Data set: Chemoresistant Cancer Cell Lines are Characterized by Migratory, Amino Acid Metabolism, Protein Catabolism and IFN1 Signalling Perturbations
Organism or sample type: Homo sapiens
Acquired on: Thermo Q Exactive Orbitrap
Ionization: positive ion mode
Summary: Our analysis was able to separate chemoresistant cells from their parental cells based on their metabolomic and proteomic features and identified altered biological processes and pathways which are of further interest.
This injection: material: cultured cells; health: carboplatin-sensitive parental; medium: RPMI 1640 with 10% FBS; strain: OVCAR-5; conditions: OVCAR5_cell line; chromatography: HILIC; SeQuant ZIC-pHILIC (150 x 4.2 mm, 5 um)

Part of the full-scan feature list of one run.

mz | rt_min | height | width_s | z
128.9404 | 15.94 | 1.7e6 | 18 | -
1273.7047 | 15.94 | 1.2e6 | 19 | -
958.2863 | 15.94 | 1.2e6 | 20 | -
854.7949 | 15.94 | 9.2e5 | 19 | -
1095.7519 | 15.94 | 8.7e5 | 14 | -
105.9876 | 15.94 | 6.7e5 | 25 | -
393.8644 | 15.94 | 6.3e5 | 9 | -
622.3571 | 15.94 | 5.7e5 | 8 | -
381.9040 | 15.96 | 2.3e6 | 31 | -
1167.7429 | 15.96 | 1.6e6 | 8 | -
832.8139 | 15.96 | 9.9e5 | 15 | -
135.6364 | 15.96 | 6.5e5 | 26 | -
1034.7236 | 15.96 | 6.3e5 | 8 | -
95.0604 | 15.96 | 5.7e5 | 15 | -
937.7758 | 15.97 | 3.0e6 | 27 | -
319.9034 | 15.97 | 2.3e6 | 32 | -
863.8146 | 15.97 | 2.1e6 | 26 | -
970.7741 | 15.97 | 1.0e6 | 29 | -
778.9024 | 15.97 | 6.7e5 | 7 | -
610.9165 | 15.97 | 6.5e5 | 15 | -
128.9693 | 15.99 | 3.0e6 | 11 | -
979.7657 | 15.99 | 2.6e6 | 26 | 1
947.7960 | 15.99 | 1.6e6 | 27 | -
907.7788 | 15.99 | 1.4e6 | 13 | -
854.2957 | 15.99 | 1.3e6 | 26 | -
88.9789 | 15.99 | 1.3e6 | 5 | -
1096.7219 | 15.99 | 1.2e6 | 27 | -
1137.2420 | 15.99 | 1.1e6 | 25 | -
98.3106 | 15.99 | 1.1e6 | 10 | -
145.0023 | 15.99 | 1.0e6 | 19 | -
826.7391 | 15.99 | 7.5e5 | 24 | -
1084.7573 | 15.99 | 7.4e5 | 9 | -
444.9060 | 15.99 | 6.8e5 | 19 | -
160.1809 | 15.99 | 6.3e5 | 12 | -
999.7764 | 16.00 | 3.3e6 | 25 | -
916.2952 | 16.00 | 1.3e6 | 27 | -
86.5366 | 16.00 | 1.2e6 | 10 | -
759.8222 | 16.00 | 9.9e5 | 27 | -
950.7374 | 16.00 | 9.7e5 | 20 | -
565.8901 | 16.00 | 9.5e5 | 38 | -
1022.2592 | 16.00 | 9.4e5 | 25 | -
917.7673 | 16.00 | 9.2e5 | 24 | -
1064.7493 | 16.00 | 8.5e5 | 25 | -
128.9666 | 16.02 | 3.0e6 | 6 | -
1137.7460 | 16.02 | 2.5e6 | 28 | -
655.8327 | 16.02 | 1.5e6 | 30 | -
144.9938 | 16.02 | 1.3e6 | 7 | -
298.9225 | 16.02 | 1.3e6 | 53 | -
236.9224 | 16.02 | 1.2e6 | 6 | -
128.9933 | 16.02 | 1.1e6 | 21 | -
749.7999 | 16.02 | 1.0e6 | 22 | -
488.8704 | 16.02 | 9.4e5 | 16 | -
144.9614 | 16.02 | 9.2e5 | 14 | -
342.8861 | 16.02 | 9.1e5 | 64 | -
633.3498 | 16.02 | 8.3e5 | 15 | -
404.2325 | 16.03 | 1.9e6 | 32 | -
550.8705 | 16.03 | 1.3e6 | 31 | -
958.7862 | 16.03 | 1.1e6 | 16 | -
790.8227 | 16.03 | 7.5e5 | 13 | -
168.9313 | 16.03 | 7.3e5 | 10 | -
1042.2682 | 16.03 | 7.3e5 | 10 | -
1165.7177 | 16.05 | 8.4e5 | 18 | -
553.8152 | 16.05 | 7.4e5 | 14 | -
402.9096 | 16.05 | 6.5e5 | 34 | -
95.8679 | 16.05 | 5.9e5 | 7 | -
955.7621 | 16.08 | 1.6e6 | 22 | -
880.7503 | 16.08 | 1.2e6 | 17 | -
966.7526 | 16.08 | 1.1e6 | 11 | -
997.7529 | 16.08 | 1.1e6 | 24 | -
756.8002 | 16.08 | 9.4e5 | 24 | -
1196.7145 | 16.08 | 8.6e5 | 18 | -
1176.7097 | 16.08 | 8.2e5 | 6 | -
891.7896 | 16.08 | 6.8e5 | 14 | -
253.9317 | 16.08 | 6.5e5 | 22 | -
144.9364 | 16.08 | 6.4e5 | 49 | -
871.7814 | 16.09 | 1.8e6 | 14 | -
787.7993 | 16.09 | 1.8e6 | 19 | -
944.7711 | 16.09 | 1.7e6 | 22 | -
1028.7522 | 16.09 | 1.5e6 | 15 | -
913.7724 | 16.09 | 1.3e6 | 10 | -
807.8088 | 16.09 | 1.2e6 | 24 | -
889.7687 | 16.09 | 1.2e6 | 12 | -
1039.7445 | 16.09 | 1.1e6 | 5 | -
849.7973 | 16.09 | 1.1e6 | 16 | -
1230.6749 | 16.09 | 1.1e6 | 10 | -
1123.7261 | 16.09 | 1.0e6 | 17 | -
1141.7137 | 16.09 | 7.5e5 | 13 | -
1026.7354 | 16.11 | 2.8e6 | 19 | -
1172.7181 | 16.11 | 2.7e6 | 17 | -
376.8581 | 16.11 | 2.3e6 | 17 | -
416.8506 | 16.11 | 1.9e6 | 16 | -
986.7646 | 16.11 | 1.4e6 | 19 | -
721.8052 | 16.11 | 1.1e6 | 15 | -
794.7966 | 16.11 | 1.1e6 | 12 | -
1207.7096 | 16.11 | 9.8e5 | 20 | -
124.9376 | 16.11 | 9.0e5 | 16 | -
703.4989 | 16.11 | 8.7e5 | 58 | -
664.7831 | 16.11 | 8.7e5 | 11 | -
900.7600 | 16.11 | 8.7e5 | 11 | -
816.7775 | 16.11 | 8.1e5 | 13 | -
1168.6720 | 16.11 | 7.4e5 | 5 | -
350.8353 | 16.11 | 7.1e5 | 4 | -
1068.7227 | 16.11 | 6.9e5 | 9 | -
284.8888 | 16.12 | 3.7e6 | 10 | -
292.8755 | 16.12 | 3.0e6 | 15 | -
620.8175 | 16.12 | 2.4e6 | 10 | -
628.8061 | 16.12 | 2.2e6 | 17 | -
1194.7014 | 16.12 | 1.9e6 | 14 | -
346.8891 | 16.12 | 1.7e6 | 10 | -
796.7691 | 16.12 | 1.7e6 | 13 | -
536.8366 | 16.12 | 1.6e6 | 11 | -
598.8366 | 16.12 | 1.3e6 | 13 | -
1057.7337 | 16.12 | 1.1e6 | 8 | -
788.7854 | 16.12 | 1.1e6 | 12 | -
1070.7442 | 16.12 | 1.0e6 | 22 | -
732.7973 | 16.12 | 1.0e6 | 5 | -
962.7583 | 16.12 | 9.7e5 | 10 | -
882.7712 | 16.12 | 9.6e5 | 14 | -
734.7649 | 16.12 | 9.2e5 | 17 | -
730.8235 | 16.12 | 9.1e5 | 17 | -
1050.7350 | 16.12 | 8.8e5 | 8 | -
504.8063 | 16.12 | 8.8e5 | 20 | -
1015.7423 | 16.12 | 7.3e5 | 10 | -
544.8247 | 16.14 | 3.4e6 | 17 | -
1088.7356 | 16.14 | 3.4e6 | 16 | -
726.7823 | 16.14 | 2.4e6 | 11 | -
860.7888 | 16.14 | 2.3e6 | 21 | -
558.8178 | 16.14 | 2.0e6 | 9 | -
328.8531 | 16.14 | 1.8e6 | 10 | -
810.7645 | 16.14 | 1.8e6 | 11 | -
646.8417 | 16.14 | 1.8e6 | 14 | -
703.8169 | 16.14 | 1.7e6 | 8 | -
712.7871 | 16.14 | 1.6e6 | 14 | -
650.8348 | 16.14 | 1.5e6 | 18 | -
514.8546 | 16.14 | 1.4e6 | 7 | -
183.9748 | 16.14 | 1.3e6 | 16 | -
240.9250 | 16.14 | 1.3e6 | 7 | -
832.7448 | 16.14 | 1.2e6 | 6 | -
588.7873 | 16.14 | 1.2e6 | 23 | -
984.7417 | 16.14 | 9.0e5 | 8 | -
956.7510 | 16.14 | 8.8e5 | 7 | -
630.8238 | 16.14 | 8.3e5 | 5 | -
637.8231 | 16.14 | 8.0e5 | 10 | -
610.7664 | 16.14 | 6.7e5 | 4 | -
262.9067 | 16.15 | 3.6e6 | 10 | -
310.8866 | 16.15 | 3.1e6 | 16 | -
482.8221 | 16.15 | 3.0e6 | 14 | -
894.7466 | 16.15 | 2.4e6 | 10 | -
734.8213 | 16.15 | 2.3e6 | 16 | -
1256.7021 | 16.15 | 2.2e6 | 17 | -
692.8255 | 16.15 | 2.2e6 | 20 | -
642.7997 | 16.15 | 2.1e6 | 13 | -
704.8006 | 16.15 | 1.9e6 | 8 | -
902.7842 | 16.15 | 1.7e6 | 22 | -
748.7645 | 16.15 | 1.4e6 | 7 | -
1146.6917 | 16.15 | 1.3e6 | 12 | -
390.8529 | 16.15 | 1.2e6 | 11 | -
681.8352 | 16.15 | 1.1e6 | 16 | -
661.8262 | 16.15 | 1.1e6 | 17 | -
710.8140 | 16.15 | 9.7e5 | 10 | -
973.7490 | 16.15 | 8.6e5 | 12 | -
1154.7234 | 16.15 | 7.8e5 | 17 | -
580.8003 | 16.15 | 7.6e5 | 9 | -
781.7860 | 16.15 | 6.1e5 | 6 | -
306.8705 | 16.17 | 3.5e6 | 11 | -
1110.7164 | 16.17 | 2.6e6 | 12 | -
776.8083 | 16.17 | 2.3e6 | 18 | -
829.7906 | 16.17 | 1.9e6 | 19 | -
847.7796 | 16.17 | 1.6e6 | 8 | -
978.7280 | 16.17 | 1.4e6 | 10 | -
474.8359 | 16.17 | 1.4e6 | 9 | -
1112.7340 | 16.17 | 1.1e6 | 21 | -
496.8189 | 16.17 | 1.1e6 | 11 | -
566.8049 | 16.17 | 1.0e6 | 18 | -
1062.7106 | 16.17 | 1.0e6 | 12 | -
1099.7245 | 16.17 | 9.2e5 | 7 | -
368.8460 | 16.17 | 7.5e5 | 5 | -
1044.7215 | 16.17 | 6.3e5 | 7 | -
579.8658 | 16.17 | 5.9e5 | 5 | -
173.0784 | 16.17 | 5.9e5 | 13 | -
1208.6984 | 16.17 | 5.6e5 | 9 | -
452.8534 | 16.18 | 1.8e6 | 12 | -
723.8265 | 16.18 | 1.6e6 | 14 | -
763.7963 | 16.18 | 1.6e6 | 10 | -
931.7594 | 16.18 | 1.4e6 | 7 | -
679.8142 | 16.18 | 1.4e6 | 11 | -
714.8072 | 16.18 | 1.4e6 | 10 | -
805.7874 | 16.18 | 1.4e6 | 16 | -
872.7661 | 16.18 | 1.3e6 | 13 | -
412.8353 | 16.18 | 1.2e6 | 13 | -
226.9297 | 16.18 | 1.2e6 | 16 | -
916.7261 | 16.18 | 1.1e6 | 10 | -
964.7344 | 16.18 | 8.4e5 | 7 | -
672.7696 | 16.18 | 8.4e5 | 20 | -
1183.7079 | 16.18 | 8.1e5 | 14 | -
288.9047 | 16.18 | 6.6e5 | 11 | -
650.7867 | 16.20 | 1.8e6 | 16 | -
765.8172 | 16.20 | 1.3e6 | 22 | -
619.8343 | 16.20 | 1.1e6 | 7 | -
924.7620 | 16.20 | 8.2e5 | 7 | -
859.7732 | 16.20 | 7.9e5 | 14 | -
1092.7265 | 16.20 | 7.5e5 | 15 | -
933.7828 | 16.20 | 7.2e5 | 15 | -
1089.7354 | 16.20 | 6.5e5 | 11 | -
818.8053 | 16.21 | 2.0e6 | 8 | -
1081.7354 | 16.21 | 9.3e5 | 17 | -
878.7779 | 16.21 | 8.2e5 | 14 | -
798.7902 | 16.21 | 7.6e5 | 30 | -
948.7899 | 16.21 | 6.8e5 | 5 | -
561.8937 | 16.23 | 1.1e6 | 9 | -
438.8327 | 16.23 | 7.2e5 | 27 | -
672.8193 | 16.23 | 5.8e5 | 7 | -
128.9404 | 16.24 | 1.4e6 | 21 | -
838.7879 | 16.24 | 5.9e5 | 12 | -
745.8090 | 16.26 | 2.1e6 | 5 | -
685.8289 | 16.26 | 1.8e6 | 18 | -
144.9668 | 16.26 | 8.3e5 | 5 | -
780.8294 | 16.26 | 8.0e5 | 7 | -
146.9925 | 16.26 | 7.2e5 | 12 | -
88.9790 | 16.27 | 7.3e5 | 20 | -
275.9396 | 16.27 | 6.3e5 | 12 | -
144.9594 | 16.29 | 9.2e5 | 10 | -
164.0740 | 16.29 | 6.9e5 | 9 | -
128.9368 | 16.30 | 2.1e6 | 10 | -
128.9457 | 16.30 | 2.1e6 | 9 | -
675.3393 | 16.30 | 9.0e5 | 13 | -
1012.7415 | 16.30 | 8.1e5 | 11 | -
948.7722 | 16.30 | 8.0e5 | 6 | -
170.0870 | 16.30 | 7.5e5 | 15 | -
559.8555 | 16.30 | 6.8e5 | 6 | -
363.2443 | 16.30 | 6.7e5 | 19 | -
128.9161 | 16.32 | 1.1e6 | 13 | -
717.3311 | 16.32 | 7.5e5 | 16 | -
464.9169 | 16.33 | 5.7e5 | 8 | -
843.3026 | 16.35 | 1.1e6 | 9 | -
1116.7579 | 16.35 | 8.3e5 | 12 | -
655.8323 | 16.35 | 6.9e5 | 18 | -
548.9093 | 16.35 | 5.8e5 | 8 | -
1189.7237 | 16.36 | 8.4e5 | 17 | -
404.8868 | 16.36 | 7.3e5 | 29 | -
1015.7427 | 16.36 | 6.9e5 | 4 | -
296.9359 | 16.36 | 5.8e5 | 18 | -
843.8033 | 16.36 | 5.7e5 | 10 | -
979.7653 | 16.38 | 1.0e6 | 24 | -
832.3148 | 16.38 | 7.5e5 | 7 | -
608.8432 | 16.38 | 7.3e5 | 24 | -
1083.7568 | 16.38 | 6.3e5 | 14 | -
579.8657 | 16.39 | 1.0e6 | 23 | -
128.9920 | 16.39 | 1.0e6 | 15 | -
718.8338 | 16.39 | 9.4e5 | 26 | -
1178.7296 | 16.39 | 7.6e5 | 24 | -
790.8222 | 16.39 | 6.0e5 | 11 | -
169.9802 | 16.39 | 5.8e5 | 25 | -
1063.7482 | 16.41 | 9.6e5 | 14 | -
1105.7392 | 16.41 | 9.4e5 | 13 | -
1041.7657 | 16.41 | 7.8e5 | 16 | -
739.8153 | 16.41 | 6.7e5 | 17 | -
413.8599 | 16.41 | 6.4e5 | 14 | -
128.9128 | 16.41 | 6.0e5 | 6 | -
623.8282 | 16.41 | 5.8e5 | 7 | -
144.9666 | 16.42 | 1.2e6 | 9 | -
145.0288 | 16.42 | 7.9e5 | 14 | -
873.8029 | 16.44 | 1.8e6 | 23 | -
433.9329 | 16.44 | 8.7e5 | 33 | -
404.7339 | 16.44 | 6.1e5 | 5 | -
146.9962 | 16.45 | 6.0e5 | 15 | -
147.0003 | 16.48 | 5.6e5 | 10 | -
759.3218 | 16.52 | 6.5e5 | 24 | -
144.9361 | 16.53 | 9.2e5 | 18 | -
431.9348 | 16.53 | 8.8e5 | 36 | -
370.0126 | 16.55 | 3.5e6 | 139 | -
128.9716 | 16.55 | 2.2e6 | 5 | -
395.2151 | 16.55 | 2.2e6 | 67 | 1
145.0043 | 16.55 | 2.1e6 | 5 | -
144.9628 | 16.55 | 1.9e6 | 8 | -
372.0104 | 16.55 | 1.7e6 | 85 | -
563.8927 | 16.55 | 1.3e6 | 46 | -
147.0017 | 16.55 | 9.2e5 | 5 | -
146.9600 | 16.55 | 7.9e5 | 7 | -
404.7340 | 16.55 | 6.0e5 | 10 | -
128.9908 | 16.56 | 8.4e5 | 7 | -
104.9590 | 16.56 | 5.7e5 | 18 | -
200.9747 | 16.58 | 1.3e6 | 11 | -
306.9392 | 16.58 | 8.4e5 | 11 | -
464.3348 | 16.61 | 8.8e5 | 32 | -
178.9928 | 16.62 | 1.1e6 | 11 | -
240.9669 | 16.62 | 9.2e5 | 12 | -
633.0073 | 16.62 | 8.9e5 | 18 | -
589.0442 | 16.67 | 1.3e6 | 14 | -
584.0884 | 16.68 | 9.7e5 | 11 | -
145.0013 | 16.70 | 1.8e6 | 11 | -
611.0254 | 16.70 | 1.3e6 | 13 | -
128.9358 | 16.71 | 8.7e5 | 14 | -
217.9985 | 16.73 | 5.8e5 | 25 | -
352.2533 | 16.74 | 2.7e6 | 40 | -
249.1847 | 16.74 | 7.1e5 | 31 | -
128.9155 | 16.74 | 6.1e5 | 12 | -
145.0060 | 16.76 | 8.9e5 | 10 | -
144.9382 | 16.76 | 8.8e5 | 19 | -
144.9610 | 16.77 | 1.6e6 | 12 | -
146.9961 | 16.77 | 7.7e5 | 21 | -
146.9589 | 16.77 | 7.4e5 | 11 | -
144.9727 | 16.82 | 2.1e6 | 178 | -
196.8844 | 16.83 | 1.1e6 | 66 | -
259.0249 | 16.85 | 3.5e6 | 46 | -
218.1249 | 16.85 | 1.2e6 | 11 | -
95.0605 | 16.85 | 7.0e5 | 42 | -
147.0004 | 16.85 | 6.6e5 | 7 | -
144.9702 | 16.86 | 3.0e6 | 217 | -
464.8348 | 16.86 | 7.6e5 | 20 | -
295.9965 | 16.86 | 6.4e5 | 11 | -
349.7663 | 16.86 | 5.7e5 | 20 | -
145.0031 | 16.88 | 1.7e6 | 15 | -
504.7090 | 16.90 | 6.1e5 | 58 | -
325.8488 | 16.91 | 1.7e6 | 89 | -
261.0231 | 16.91 | 1.5e6 | 53 | -
391.2838 | 16.91 | 6.8e5 | 48 | -
363.2439 | 16.91 | 6.4e5 | 10 | -
144.9356 | 16.96 | 9.7e5 | 32 | -
157.0801 | 16.97 | 1.9e6 | 106 | -
144.9625 | 17.00 | 2.1e6 | 15 | -
144.9977 | 17.00 | 1.8e6 | 7 | -
617.9477 | 17.00 | 9.3e5 | 9 | -
146.9604 | 17.00 | 8.8e5 | 5 | -
175.1191 | 17.00 | 6.7e5 | 44 | -
281.8201 | 17.02 | 1.2e6 | 69 | -
131.9617 | 17.03 | 5.6e5 | 43 | -
212.8971 | 17.05 | 1.0e6 | 80 | -
145.0012 | 17.06 | 1.6e6 | 6 | -
145.9793 | 17.08 | 3.1e6 | 255 | -
144.9666 | 17.08 | 1.6e6 | 8 | -
132.1020 | 17.08 | 1.5e6 | 91 | -
618.1983 | 17.08 | 7.5e5 | 6 | -
146.9644 | 17.08 | 7.2e5 | 20 | -
146.9997 | 17.08 | 6.4e5 | 14 | -
112.0870 | 17.09 | 1.7e6 | 129 | -
146.9573 | 17.11 | 6.8e5 | 9 | -
327.0798 | 17.12 | 9.2e5 | 9 | -
305.0977 | 17.14 | 2.5e6 | 13 | -
165.0879 | 17.14 | 9.2e5 | 39 | -
331.7557 | 17.14 | 6.6e5 | 11 | -
116.0707 | 17.14 | 6.2e5 | 37 | -
170.0924 | 17.15 | 2.2e6 | 98 | -
323.8505 | 17.15 | 1.2e6 | 81 | -
285.8169 | 17.15 | 7.1e5 | 38 | -
147.0037 | 17.15 | 6.0e5 | 16 | -
204.0559 | 17.18 | 3.4e6 | 14 | -
484.2767 | 17.18 | 8.3e5 | 12 | -
149.0232 | 17.18 | 6.6e5 | 80 | -
245.0823 | 17.18 | 6.5e5 | 14 | -
210.8988 | 17.20 | 1.1e6 | 85 | -
529.9843 | 17.22 | 8.3e5 | 32 | -
214.0908 | 17.25 | 2.5e6 | 34 | -
104.1071 | 17.25 | 1.2e6 | 20 | -
675.0716 | 17.25 | 8.9e5 | 12 | -
104.0706 | 17.25 | 7.4e5 | 48 | -
243.1434 | 17.26 | 2.9e6 | 16 | -
383.1157 | 17.26 | 2.1e6 | 11 | 1
635.1401 | 17.26 | 1.1e6 | 16 | 1
205.0571 | 17.26 | 7.1e5 | 15 | -
144.9390 | 17.26 | 6.8e5 | 6 | -
277.2295 | 17.26 | 6.4e5 | 32 | -
184.0734 | 17.28 | 1.3e6 | 26 | -
323.0115 | 17.28 | 8.0e5 | 14 | -
198.0971 | 17.29 | 1.9e6 | 12 | -
617.8215 | 17.29 | 6.8e5 | 16 | -
144.9628 | 17.31 | 2.1e6 | 6 | -
178.0587 | 17.31 | 1.0e6 | 15 | -
146.9605 | 17.31 | 8.5e5 | 9 | -
676.0714 | 17.31 | 6.6e5 | 10 | -
214.0999 | 17.31 | 6.5e5 | 27 | -
349.7664 | 17.31 | 6.0e5 | 15 | -
508.0034 | 17.34 | 2.6e6 | 37 | -
308.0914 | 17.34 | 1.9e6 | 59 | -
288.2532 | 17.34 | 6.9e5 | 56 | -
677.0687 | 17.34 | 6.5e5 | 11 | -
615.1574 | 17.35 | 7.8e5 | 16 | -
502.7109 | 17.35 | 7.2e5 | 56 | -
283.8178 | 17.37 | 1.3e6 | 96 | -
257.1507 | 17.37 | 6.0e5 | 29 | -
455.3494 | 17.38 | 1.9e6 | 249 | -
415.7765 | 17.40 | 2.4e6 | 93 | -
411.7798 | 17.40 | 2.1e6 | 70 | -
160.1808 | 17.41 | 9.0e5 | 94 | -
618.0729 | 17.41 | 7.1e5 | 16 | -
121.9580 | 17.41 | 5.8e5 | 28 | -
453.8450 | 17.43 | 1.9e6 | 58 | -
250.8916 | 17.43 | 5.9e5 | 12 | -
184.9201 | 17.44 | 7.9e5 | 12 | -
146.9638 | 17.44 | 6.8e5 | 7 | -
328.8415 | 17.46 | 1.6e6 | 78 | -
194.1174 | 17.47 | 1.5e6 | 278 | -
145.0282 | 17.47 | 1.0e6 | 21 | -
227.6770 | 17.47 | 8.6e5 | 26 | -
413.7778 | 17.49 | 3.6e6 | 90 | -
144.9593 | 17.49 | 1.8e6 | 5 | -
146.9575 | 17.49 | 7.8e5 | 7 | -
706.2234 | 17.49 | 6.2e5 | 16 | -
144.9276 | 17.50 | 3.2e6 | 21 | -
145.0011 | 17.50 | 1.7e6 | 8 | -
